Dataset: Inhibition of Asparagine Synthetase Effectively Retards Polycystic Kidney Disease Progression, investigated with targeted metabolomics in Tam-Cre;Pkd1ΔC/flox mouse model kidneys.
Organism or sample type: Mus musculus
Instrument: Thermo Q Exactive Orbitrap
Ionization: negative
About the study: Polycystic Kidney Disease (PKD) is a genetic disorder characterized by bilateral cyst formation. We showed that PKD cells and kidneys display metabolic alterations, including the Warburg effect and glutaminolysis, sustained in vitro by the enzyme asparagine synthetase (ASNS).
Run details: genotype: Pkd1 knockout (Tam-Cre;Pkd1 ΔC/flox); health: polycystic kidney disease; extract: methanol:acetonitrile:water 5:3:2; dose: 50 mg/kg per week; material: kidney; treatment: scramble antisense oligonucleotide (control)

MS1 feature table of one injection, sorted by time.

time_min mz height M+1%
0.61 231.992 4.0e5 -
0.61 228.993 3.9e5 -
0.61 131.046 3.9e5 -
0.61 165.837 3.9e5 -
0.61 231.099 3.8e5 -
0.61 99.009 3.7e5 -
0.61 348.037 3.6e5 -
0.61 287.052 3.5e5 -
0.61 180.842 3.4e5 -
0.61 396.115 3.1e5 -
0.61 103.015 3.1e5 -
0.61 212.999 3.1e5 -
0.61 155.002 3.0e5 -
0.61 329.112 2.8e5 -
0.61 270.946 2.2e5 -
0.61 214.036 2.0e5 -
0.61 242.034 1.9e5 -
0.61 82.972 1.9e5 -
0.61 219.978 1.8e5 -
0.61 126.987 1.6e5 -
0.61 159.066 1.6e5 -
0.61 469.126 1.2e5 -
0.61 158.046 1.0e5 -
0.61 163.025 9.4e4 -
0.61 246.073 9.3e4 -
0.62 302.136 7.3e5 14
0.62 766.108 7.2e5 -
0.62 116.035 6.5e5 -
0.62 432.075 6.2e5 -
0.62 322.072 5.8e5 -
0.62 593.144 5.7e5 -
0.62 282.065 5.5e5 -
0.62 152.002 5.0e5 -
0.62 175.989 5.0e5 -
0.62 153.869 4.3e5 -
0.62 245.114 4.0e5 -
0.62 488.059 3.7e5 -
0.62 155.866 3.5e5 -
0.62 530.106 3.4e5 -
0.62 321.064 2.8e5 -
0.62 350.103 2.5e5 -
0.62 178.844 2.3e5 -
0.62 354.061 2.3e5 -
0.62 259.130 2.2e5 -
0.62 126.020 2.1e5 -
0.62 320.056 2.1e5 -
0.62 266.999 2.0e5 -
0.62 421.054 1.8e5 -
0.62 190.072 1.8e5 -
0.62 630.112 1.7e5 -
0.62 302.055 1.7e5 -
0.62 92.928 1.7e5 -
0.62 177.986 1.5e5 -
0.62 273.109 1.5e5 -
0.62 337.056 1.3e5 -
0.62 261.985 9.9e4 -
0.62 140.986 9.2e4 -
0.62 82.030 7.5e4 -
0.62 323.078 6.3e5 -
0.62 796.226 5.6e5 -
0.62 300.040 5.2e5 -
0.62 288.066 5.1e5 -
0.62 76.519 4.3e5 -
0.62 587.120 4.1e5 -
0.62 281.031 3.8e5 -
0.62 345.087 3.8e5 -
0.62 669.134 3.5e5 -
0.62 137.892 3.2e5 -
0.62 525.119 2.6e5 -
0.62 711.137 2.0e5 -
0.62 359.054 1.5e5 -
0.62 114.020 1.4e5 -
0.62 552.127 1.3e5 -
0.62 276.066 9.1e4 -
0.63 328.059 6.3e5 -
0.63 335.079 6.0e5 -
0.63 301.104 4.6e5 -
0.63 630.162 3.5e5 -
0.63 406.002 2.8e5 -
0.63 296.038 2.6e5 -
0.63 468.130 2.4e5 -
0.63 441.106 2.3e5 -
0.63 247.049 2.0e5 -
0.63 93.021 2.0e5 -
0.63 217.083 1.8e5 -
0.63 364.082 1.7e5 -
0.63 204.088 1.5e5 -
0.63 397.973 1.2e5 -
0.63 103.040 7.8e5 -
0.63 160.062 6.2e5 -
0.63 155.010 2.3e5 -
0.63 150.890 1.3e5 -
0.63 281.069 1.1e5 -
0.63 182.013 1.1e5 -
0.64 217.119 6.0e5 -
0.64 256.977 4.2e5 -
0.64 203.104 2.8e5 -
0.64 133.992 2.1e5 -
0.64 258.992 1.5e5 -
0.64 126.905 1.3e5 -
0.64 359.157 1.3e5 -
0.64 247.130 1.3e5 -
0.64 425.111 1.2e5 -
0.64 354.072 7.7e5 -
0.64 75.009 7.0e5 -
0.64 563.179 6.8e5 -
0.64 397.115 6.6e5 -
0.64 266.088 3.9e5 -
0.64 196.028 3.3e5 -
0.64 213.017 1.8e5 -
0.64 217.003 1.5e5 -
0.64 222.062 1.1e5 -
0.64 222.044 7.9e4 -
0.65 721.181 6.2e5 -
0.65 596.166 5.9e5 -
0.65 104.035 5.7e5 -
0.65 307.115 4.1e5 -
0.65 460.106 3.9e5 -
0.65 385.140 3.8e5 -
0.65 589.093 3.2e5 -
0.65 221.984 3.0e5 -
0.65 688.194 3.0e5 -
0.65 347.103 2.7e5 -
0.65 113.036 2.4e5 -
0.65 159.030 2.4e5 -
0.65 269.088 2.2e5 -
0.65 391.103 1.8e5 -
0.65 318.096 1.7e5 -
0.65 846.195 1.7e5 -
0.65 379.094 1.5e5 -
0.65 102.020 1.2e5 -
0.65 177.077 1.0e5 -
0.65 895.316 7.5e5 32
0.65 888.243 7.5e5 29
0.65 125.007 7.1e5 -
0.65 347.053 6.4e5 -
0.65 108.012 5.6e5 -
0.65 596.085 5.2e5 -
0.65 175.061 5.1e5 -
0.65 721.100 5.0e5 -
0.65 174.077 4.1e5 -
0.65 365.115 3.7e5 -
0.65 299.102 3.4e5 -
0.65 432.129 3.4e5 -
0.65 881.169 3.0e5 -
0.65 624.066 3.0e5 -
0.65 72.009 2.5e5 -
0.65 127.051 2.3e5 -
0.65 361.138 2.0e5 -
0.65 93.973 1.7e5 -
0.65 816.307 1.7e5 -
0.65 70.913 1.5e5 -
0.65 133.051 1.4e5 -
0.65 394.112 1.3e5 -
0.65 284.099 1.3e5 -
0.65 659.268 1.1e5 -
0.65 95.278 7.9e4 -
0.65 317.114 7.7e4 -
0.66 345.143 7.5e5 19
0.66 79.957 6.0e5 -
0.66 245.114 5.7e5 -
0.66 98.025 4.8e5 -
0.66 121.992 4.1e5 -
0.66 129.019 4.0e5 -
0.66 860.262 3.8e5 -
0.66 125.004 3.5e5 -
0.66 526.119 2.7e5 -
0.66 442.161 2.5e5 -
0.66 78.958 2.3e5 -
0.66 158.939 2.2e5 -
0.66 317.147 2.2e5 -
0.66 208.028 2.1e5 -
0.66 197.022 1.7e5 -
0.66 250.021 1.7e5 -
0.66 92.025 1.5e5 -
0.66 278.981 1.5e5 -
0.66 323.146 1.3e5 -
0.66 173.046 1.0e5 -
0.66 122.036 9.5e4 -
0.66 79.029 9.4e4 -
0.66 410.127 7.7e5 -
0.66 116.047 5.9e5 -
0.66 73.567 5.7e5 -
0.66 217.048 5.7e5 -
0.66 373.149 4.8e5 -
0.66 423.030 4.7e5 -
0.66 325.125 3.5e5 -
0.66 268.104 3.3e5 -
0.66 273.008 3.0e5 -
0.66 321.130 2.5e5 -
0.66 86.025 2.4e5 -
0.66 375.154 2.3e5 -
0.66 364.092 2.2e5 -
0.66 298.114 1.8e5 -
0.66 203.087 1.1e5 -
0.66 115.076 8.8e4 -
0.66 122.025 8.0e4 -
0.66 206.103 5.0e5 -
0.66 101.024 4.7e5 -
0.66 173.082 4.6e5 -
0.66 146.082 4.5e5 -
0.66 119.035 4.3e5 -
0.66 97.041 2.3e5 -
0.66 115.040 1.6e5 -
0.66 361.092 1.3e5 -
0.66 288.076 1.1e5 -
0.67 176.093 6.9e5 -
0.67 215.104 3.4e5 -
0.67 466.124 3.1e5 -
0.67 189.088 2.6e5 -
0.67 180.034 2.1e5 -
0.67 143.035 2.0e5 -
0.67 212.065 6.4e5 -
0.67 225.099 5.0e5 -
0.67 198.050 4.4e5 -
0.67 257.126 3.7e5 -
0.67 341.109 2.8e5 -
0.68 398.120 6.3e5 -
0.68 384.104 4.2e5 -
0.68 155.046 4.0e5 -
0.68 142.051 3.9e5 -
0.68 117.056 2.8e5 -
0.68 187.109 1.9e5 -
0.68 522.786 7.8e5 -
0.68 112.052 7.7e5 -
0.68 111.009 7.6e5 -
0.68 142.999 7.5e5 -
0.68 528.779 7.1e5 -
0.68 222.098 7.1e5 -
0.68 182.046 6.3e5 -
0.68 156.067 6.0e5 -
0.68 71.014 5.8e5 -
0.68 121.030 5.7e5 -
0.68 85.030 4.5e5 -
0.68 432.084 4.4e5 -
0.68 325.065 4.4e5 -
0.68 219.015 4.3e5 -
0.68 163.061 4.1e5 -
0.68 137.036 4.0e5 -
0.68 216.124 4.0e5 -
0.68 180.973 3.9e5 -
0.68 233.030 3.9e5 -
0.68 255.012 3.8e5 -
0.68 184.059 3.5e5 -
0.68 195.033 2.7e5 -
0.68 129.056 2.5e5 -
0.68 220.083 2.3e5 -
0.68 214.015 2.2e5 -
0.68 168.078 1.9e5 -
0.68 252.047 1.9e5 -
0.68 171.103 1.8e5 -
0.68 83.014 1.8e5 -
0.68 193.072 1.7e5 -
0.68 87.045 1.5e5 -
0.68 273.998 1.5e5 -
0.68 236.065 1.2e5 -
0.68 200.055 1.1e5 -
0.69 191.995 7.8e5 -
0.69 130.944 7.0e5 -
0.69 608.784 5.1e5 -
0.69 164.072 5.1e5 -
0.69 702.805 5.0e5 -
0.69 288.014 4.5e5 -
0.69 156.028 4.2e5 -
0.69 480.123 3.4e5 -
0.69 321.043 3.0e5 -
0.69 253.093 2.9e5 -
0.69 562.126 2.4e5 -
0.69 202.072 2.1e5 -
0.69 378.055 1.9e5 -
0.69 227.065 1.8e5 -
0.69 466.107 1.7e5 -
0.69 101.061 9.6e4 -
0.69 100.934 6.5e5 -
0.69 370.017 5.3e5 -
0.69 452.020 3.9e5 -
0.69 426.982 3.9e5 -
0.69 438.004 3.4e5 -
0.69 508.986 3.0e5 -
0.69 616.026 2.4e5 -
0.69 495.006 1.9e5 -
0.69 170.044 1.9e5 -
0.69 644.129 1.9e5 -
0.69 171.027 1.8e5 -
0.69 171.048 1.4e5 -
0.69 221.122 1.3e5 -
0.69 484.040 1.3e5 -
0.69 388.022 1.2e5 -
0.70 605.004 7.0e5 -
0.70 181.072 7.0e5 -
0.70 687.007 5.3e5 -
0.70 344.979 4.3e5 -
0.70 427.019 4.2e5 -
0.70 797.041 3.9e5 -
0.70 783.026 3.2e5 -
0.70 534.023 3.1e5 -
0.70 413.003 3.0e5 -
0.70 262.976 2.9e5 -
0.70 356.001 2.6e5 -
0.70 574.994 2.3e5 -
0.70 402.037 1.7e5 -
0.70 548.110 1.6e5 -
0.70 606.962 1.6e5 -
0.70 282.958 1.4e5 -
0.70 740.958 1.4e5 -
0.70 296.052 1.4e5 -
0.70 739.000 1.3e5 -
0.70 699.986 1.1e5 -
0.70 578.100 1.1e5 -
0.70 591.025 1.1e5 -
0.70 620.978 5.6e5 -
0.70 331.000 4.5e5 -
0.70 702.981 4.0e5 19
0.70 799.000 3.8e5 -
0.70 813.016 3.6e5 -
0.70 814.974 2.7e5 -
0.70 658.955 2.5e5 -
0.70 509.022 2.5e5 -
0.70 560.978 2.2e5 -
0.70 467.994 2.1e5 -
0.70 549.997 2.1e5 -
0.70 822.961 2.0e5 -
0.70 784.984 1.9e5 -
0.70 656.997 1.9e5 -
0.70 895.018 1.9e5 -
0.70 754.973 1.9e5 -
0.70 881.003 1.9e5 -
0.70 178.973 1.8e5 -
0.70 442.956 1.7e5 -
0.70 688.965 1.7e5 -
0.70 714.003 1.6e5 -
0.70 904.964 1.5e5 -
0.70 535.981 1.2e5 -
0.70 836.977 1.1e5 -
0.70 660.103 1.0e5 -
0.70 672.971 3.2e5 -
0.70 632.000 1.9e5 -
0.70 896.977 1.6e5 -
0.70 704.939 1.0e5 -
0.70 303.988 1.0e5 -
0.71 374.969 7.8e5 8
0.71 456.972 7.4e5 18
0.71 732.971 6.9e5 19
0.71 143.021 5.3e5 -
0.71 385.991 2.1e5 -
0.71 622.936 1.4e5 -
0.71 371.975 1.3e5 -
0.71 617.984 9.5e4 -
0.71 565.970 9.4e4 -
0.71 633.958 9.2e4 -
0.71 746.986 7.2e5 19
0.71 636.952 3.7e5 -
0.71 828.989 3.5e5 25
0.71 390.982 2.6e5 -
0.71 718.955 2.6e5 -
0.71 844.963 1.8e5 -
0.71 910.992 1.7e5 -
0.71 681.960 1.6e5 -
0.71 647.974 1.3e5 -
0.71 815.977 9.2e4 -
0.71 934.953 8.9e4 -
0.71 143.071 7.3e4 -
0.72 762.960 4.4e5 23
0.72 748.945 3.8e5 29
0.72 151.040 1.6e5 -
0.72 145.098 1.3e5 -
0.72 838.935 1.2e5 -
0.72 926.966 1.2e5 -
0.72 113.993 1.1e5 -
0.72 109.041 9.1e4 -
0.72 390.943 3.5e5 -
0.72 830.948 2.4e5 -
0.72 852.950 1.7e5 -
0.72 240.992 1.7e5 -
0.72 668.940 1.6e5 -
0.72 800.958 1.3e5 -
0.72 540.933 1.1e5 -
0.72 483.967 9.6e4 -
0.73 126.965 6.4e5 -
0.73 584.939 5.8e5 17
0.73 292.966 4.7e5 -
0.73 322.995 4.3e5 -
0.73 554.949 4.3e5 20
0.73 472.946 3.9e5 -
0.73 389.988 3.1e5 -
0.73 652.926 2.9e5 -
0.73 419.977 2.8e5 -
0.73 570.962 2.3e5 -
0.73 338.969 2.2e5 -
0.73 405.962 1.9e5 -
0.73 666.981 1.7e5 -
0.73 488.920 1.7e5 -
0.73 599.957 1.5e5 -
0.73 734.930 1.4e5 -
0.73 472.985 1.4e5 -
0.73 912.950 1.3e5 -
0.73 816.932 1.2e5 -
0.73 504.934 1.2e5 -
0.73 317.977 1.1e5 -
0.73 638.948 7.4e4 -
